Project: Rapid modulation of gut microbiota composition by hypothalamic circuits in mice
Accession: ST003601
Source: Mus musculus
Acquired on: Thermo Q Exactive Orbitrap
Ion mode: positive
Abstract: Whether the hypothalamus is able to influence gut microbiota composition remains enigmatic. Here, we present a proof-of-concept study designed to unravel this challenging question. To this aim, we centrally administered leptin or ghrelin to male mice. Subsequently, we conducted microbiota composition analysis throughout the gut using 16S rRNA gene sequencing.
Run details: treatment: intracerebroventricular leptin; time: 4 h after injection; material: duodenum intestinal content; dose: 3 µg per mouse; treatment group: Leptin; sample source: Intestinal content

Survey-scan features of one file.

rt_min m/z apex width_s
15.40 114.0342 1.3e5 38
15.40 184.1079 5.3e4 29
15.40 502.4974 3.5e4 80
15.45 375.2347 1.1e5 32
15.45 90.0519 5.9e4 77
15.45 128.1432 3.8e4 122
15.45 144.1383 3.7e4 99
15.45 124.0239 3.6e4 29
15.45 211.0562 3.5e4 42
15.50 361.2441 2.5e5 16
15.50 389.2498 1.7e5 16
15.50 416.2609 8.1e4 16
15.50 122.0683 4.9e4 58
15.50 206.0773 4.1e4 45
15.50 230.1861 3.3e4 45
15.50 63.0636 3.3e4 74
15.50 200.1029 3.1e4 32
15.55 347.2285 2.5e5 13
15.55 317.2181 2.3e5 16
15.55 147.0433 1.3e5 13
15.55 282.1786 6.4e4 13
15.55 159.1128 5.3e4 80
15.55 167.1179 4.8e4 19
15.61 265.0153 4.2e4 29
15.66 141.1134 7.3e5 29
15.66 165.0509 5.9e5 61
15.66 152.0359 3.0e5 51
15.66 190.0974 1.7e5 16
15.66 168.0253 1.0e5 48
15.66 209.0518 1.0e5 58
15.66 442.2769 8.5e4 13
15.66 444.2811 6.0e4 19
15.66 194.0593 5.1e4 51
15.66 723.8557 4.7e4 19
15.66 177.9960 4.7e4 38
15.66 95.0635 4.4e4 35
15.71 94.0450 1.5e5 51
15.71 383.2032 1.2e5 16
15.71 209.9459 6.0e4 55
15.71 357.2236 4.6e4 13
15.71 122.0600 4.3e4 109
15.71 137.0512 3.6e4 77
15.71 228.1222 3.3e4 45
15.77 79.9897 6.3e5 22
15.77 584.3397 1.8e5 13
15.77 381.2127 8.6e4 19
15.77 440.2248 6.8e4 13
15.82 255.1449 1.1e6 13
15.82 653.3498 8.9e4 13
15.87 114.0625 4.3e5 135
15.87 388.2547 3.0e5 19
15.87 342.1770 1.3e5 13
15.87 414.2707 7.9e4 32
15.87 634.3352 4.2e4 48
15.87 155.0751 3.8e4 35
15.93 271.1523 4.8e5 16
15.93 114.0621 4.0e5 87
15.93 541.2979 2.4e5 16
15.93 347.2285 1.4e5 19
15.93 371.2397 6.4e4 26
15.93 170.0410 5.1e4 45
15.93 210.1123 4.6e4 51
15.93 440.2864 3.2e4 13
15.93 166.0723 3.0e4 51
15.98 170.0923 1.4e6 16
15.98 418.2654 2.5e5 13
15.98 107.9669 1.7e5 45
15.98 377.1960 8.1e4 13
15.98 148.9934 7.0e4 42
15.98 435.2346 6.2e4 13
15.98 158.9640 5.1e4 35
15.98 388.3049 3.6e4 35
15.98 80.9479 3.1e4 13
16.03 259.0856 7.6e5 13
16.03 345.2238 1.6e5 26
16.03 280.6734 1.2e5 16
16.03 247.1397 8.8e4 16
16.03 115.0724 6.2e4 42
16.09 331.2084 1.8e5 19
16.09 375.2343 1.7e5 19
16.09 324.1661 8.1e4 16
16.09 233.1493 6.7e4 16
16.09 633.8341 6.1e4 42
16.09 312.1661 6.0e4 22
16.09 175.1163 4.5e4 39
16.09 138.0549 3.6e4 93
16.09 208.1191 3.6e4 55
16.09 404.2496 3.5e4 39
16.14 224.0514 1.2e5 19
16.14 294.2170 1.1e5 13
16.14 142.0611 3.9e4 80
16.20 118.0791 1.2e6 16
16.20 79.9897 7.9e5 29
16.20 141.1134 7.1e5 16
16.20 164.0846 6.6e5 16
16.20 157.0738 5.9e5 16
16.20 187.0698 4.8e5 13
16.20 156.0834 4.5e5 13
16.20 311.1458 3.1e5 13
16.20 317.2180 2.7e5 13
16.20 164.0908 2.0e5 16
16.20 320.1569 1.9e5 13
16.20 333.1274 1.8e5 13
16.20 269.1353 1.7e5 13
16.20 93.0448 1.7e5 19
16.20 156.1283 1.3e5 13
16.20 132.1067 1.2e5 29
16.20 194.0325 1.2e5 13
16.20 82.0524 1.0e5 23
16.20 339.1423 1.0e5 13
16.20 121.0838 9.8e4 39
16.20 127.0325 9.7e4 408
16.20 342.1388 9.3e4 13
16.20 156.0853 9.1e4 13
16.20 205.1187 9.0e4 19
16.20 114.1275 8.4e4 19
16.20 365.0650 7.3e4 13
16.20 360.2234 7.1e4 19
16.20 138.0662 5.1e4 167
16.20 165.1021 4.9e4 126
16.20 124.0428 4.2e4 35
16.20 387.0466 3.8e4 16
16.20 140.1069 3.5e4 29
16.20 126.1277 3.4e4 138
16.25 306.1591 5.2e5 16
16.25 274.2121 4.6e5 16
16.25 83.0578 3.6e5 61
16.25 409.2438 2.8e5 13
16.25 200.0405 2.5e5 23
16.25 208.1806 1.7e5 13
16.25 256.0011 1.2e5 19
16.25 343.2334 8.7e4 19
16.25 471.2918 6.1e4 23
16.25 156.0660 5.8e4 16
16.25 216.0143 5.4e4 13
16.25 352.2955 5.2e4 315
16.25 84.0663 5.1e4 23
16.25 241.0415 3.2e4 16
16.30 245.1855 4.0e4 42
16.30 114.0771 3.8e4 80
16.36 124.0869 1.8e5 26
16.36 182.1539 3.1e4 55
16.41 122.0843 1.0e6 61
16.41 141.1134 6.9e5 19
16.41 72.0808 5.6e5 145
16.41 161.1283 4.0e5 13
16.41 278.1529 2.1e5 22
16.41 253.1292 1.2e5 16
16.41 214.2528 5.4e4 263
16.41 509.2750 5.0e4 16
16.41 243.1449 3.3e4 13
16.41 87.0998 3.3e4 26
16.41 120.0904 3.1e4 36
16.46 175.1436 1.4e6 16
16.46 175.1254 4.8e5 16
16.46 156.0720 4.4e5 19
16.46 347.2284 4.1e5 16
16.46 303.2022 3.0e5 16
16.46 121.0840 8.3e4 22
16.46 134.1060 7.7e4 19
16.46 90.0579 7.4e4 22
16.46 118.0748 4.7e4 19
16.46 118.0905 4.6e4 45
16.46 87.0440 4.2e4 39
16.46 132.1423 4.1e4 32
16.46 132.0612 4.0e4 39
16.46 92.1102 3.3e4 19
16.46 209.0918 3.2e4 55
16.52 349.2300 1.6e6 13
16.52 197.1007 1.1e6 19
16.52 176.1162 9.6e5 13
16.52 130.1590 9.1e5 64
16.52 130.0974 3.7e5 13
16.52 158.0923 2.7e5 13
16.52 523.3419 2.6e5 13
16.52 371.2119 2.5e5 13
16.52 288.1774 1.6e5 13
16.52 184.1239 1.4e5 13
16.52 358.1844 1.4e5 16
16.52 275.0433 1.2e5 16
16.52 184.1442 1.1e5 16
16.52 114.0741 6.4e4 103
16.52 207.1089 5.5e4 13
16.52 115.0725 4.8e4 109
16.52 157.1084 4.5e4 29
16.52 97.0634 4.3e4 328
16.52 103.0542 4.0e4 67
16.52 389.2576 3.3e4 42
16.57 489.1142 3.9e5 16
16.57 83.0404 1.7e5 39
16.57 375.2342 1.7e5 13
16.57 219.0827 1.0e5 19
16.57 372.3103 8.9e4 669
16.57 260.0962 8.2e4 16
16.57 193.1313 4.2e4 13
16.57 83.0689 3.4e4 19
16.62 191.1390 7.9e4 23
16.62 361.1976 7.0e4 13
16.62 121.0761 4.0e4 16
16.62 267.1714 3.7e4 42
